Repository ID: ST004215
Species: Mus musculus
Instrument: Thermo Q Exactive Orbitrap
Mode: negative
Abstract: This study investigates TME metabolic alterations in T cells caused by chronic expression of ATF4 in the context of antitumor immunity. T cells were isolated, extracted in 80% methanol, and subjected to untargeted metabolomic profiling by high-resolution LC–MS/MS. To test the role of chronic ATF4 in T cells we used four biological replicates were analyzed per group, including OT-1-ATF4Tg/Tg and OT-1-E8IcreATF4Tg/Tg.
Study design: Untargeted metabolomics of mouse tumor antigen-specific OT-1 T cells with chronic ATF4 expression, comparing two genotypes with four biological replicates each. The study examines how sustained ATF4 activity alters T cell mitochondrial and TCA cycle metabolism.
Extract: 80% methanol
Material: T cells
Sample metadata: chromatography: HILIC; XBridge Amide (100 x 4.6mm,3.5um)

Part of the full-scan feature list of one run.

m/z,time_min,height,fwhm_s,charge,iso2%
145.041,8.45,2.2e4,38,-,-
165.078,8.45,2.0e4,19,-,-
120.038,8.48,3.0e5,131,-,-
130.073,8.48,4.7e4,9,-,-
124.023,8.48,3.9e4,24,-,-
116.086,8.48,2.4e4,80,-,-
65.014,8.51,4.0e5,210,-,-
89.003,8.51,1.6e5,10,-,-
68.014,8.51,1.2e5,229,-,-
116.106,8.51,4.3e4,17,-,-
164.959,8.51,3.9e4,12,-,-
78.986,8.51,2.9e4,56,-,-
185.057,8.51,2.7e4,68,-,-
180.067,8.54,2.6e5,22,-,-
159.030,8.54,5.1e4,24,-,-
173.057,8.54,3.6e4,8,-,-
60.020,8.54,3.6e4,15,-,-
368.981,8.54,3.4e4,22,-,-
245.043,8.57,1.6e5,12,-,-
362.106,8.57,6.8e4,10,-,-
273.000,8.57,3.1e4,19,-,-
116.079,8.57,2.9e4,27,-,-
82.030,8.57,2.2e4,15,-,-
130.051,8.59,4.0e5,20,-,-
207.014,8.59,2.3e4,15,-,-
319.961,8.59,2.0e4,19,-,-
199.134,8.59,2.0e4,14,-,-
165.019,8.62,2.6e5,10,1,-
89.015,8.62,1.0e5,17,-,-
192.034,8.62,9.7e4,32,-,-
123.970,8.62,7.5e4,19,-,-
123.991,8.62,3.3e4,20,-,-
170.057,8.62,2.8e4,15,-,-
124.011,8.65,1.5e5,22,-,-
89.047,8.65,1.4e5,17,-,-
123.992,8.65,5.0e4,17,-,-
124.024,8.65,4.7e4,14,-,-
303.987,8.65,2.8e4,27,-,-
207.051,8.65,2.8e4,8,-,-
267.233,8.65,2.5e4,48,-,-
202.027,8.65,2.2e4,15,-,-
130.082,8.68,3.0e5,49,-,-
124.003,8.68,2.8e5,22,-,-
123.862,8.68,1.2e5,12,-,-
124.044,8.68,9.6e4,10,-,-
124.001,8.68,9.3e4,26,-,-
499.051,8.68,7.0e4,12,-,-
537.007,8.68,5.5e4,10,-,-
558.990,8.68,4.8e4,12,-,-
173.046,8.68,4.6e4,10,-,-
129.032,8.68,4.2e4,26,-,-
223.982,8.68,3.9e4,22,-,-
374.037,8.68,2.5e4,7,-,-
206.010,8.71,4.3e5,25,-,-
221.984,8.71,3.9e5,25,-,-
286.978,8.71,3.6e5,25,-,-
125.007,8.71,2.6e5,22,-,-
79.957,8.71,1.4e5,12,-,-
125.004,8.71,1.0e5,22,-,-
411.993,8.71,6.8e4,15,-,-
433.975,8.71,5.4e4,24,-,-
288.974,8.71,5.0e4,22,-,-
521.033,8.71,4.4e4,14,-,-
92.928,8.71,3.7e4,81,-,-
141.067,8.71,3.4e4,138,-,-
192.088,8.71,2.9e4,44,-,-
140.072,8.71,2.5e4,19,-,-
138.031,8.71,2.5e4,51,-,-
297.973,8.71,2.4e4,22,-,-
271.004,8.74,2.6e5,25,-,-
124.012,8.74,2.1e5,24,-,-
159.066,8.74,1.9e5,10,-,-
150.031,8.74,5.4e4,184,-,-
99.045,8.74,4.8e4,17,-,-
449.949,8.74,3.2e4,22,-,-
189.077,8.74,3.1e4,32,-,-
201.113,8.74,2.4e4,39,-,-
371.137,8.76,6.2e4,14,-,-
133.014,8.76,5.6e4,19,-,-
89.044,8.76,3.6e4,31,-,-
183.963,8.76,3.4e4,31,-,-
157.070,8.76,2.4e4,78,-,-
125.044,8.76,2.0e4,19,-,-
130.051,8.79,4.3e5,26,-,-
89.047,8.79,1.6e5,37,-,-
241.093,8.79,1.0e5,17,-,-
89.034,8.79,9.5e4,17,-,-
114.052,8.79,7.8e4,20,-,-
130.103,8.79,6.9e4,19,-,-
156.997,8.79,5.6e4,14,-,-
304.071,8.79,4.7e4,12,-,-
114.059,8.79,4.3e4,15,-,-
208.073,8.79,2.9e4,25,-,-
152.044,8.79,2.0e4,19,-,-
130.083,8.82,3.1e5,24,-,-
89.113,8.82,2.6e5,25,-,-
88.936,8.82,2.1e5,20,-,-
130.128,8.82,1.3e5,15,-,-
116.068,8.82,9.5e4,68,-,-
175.061,8.82,5.8e4,32,-,-
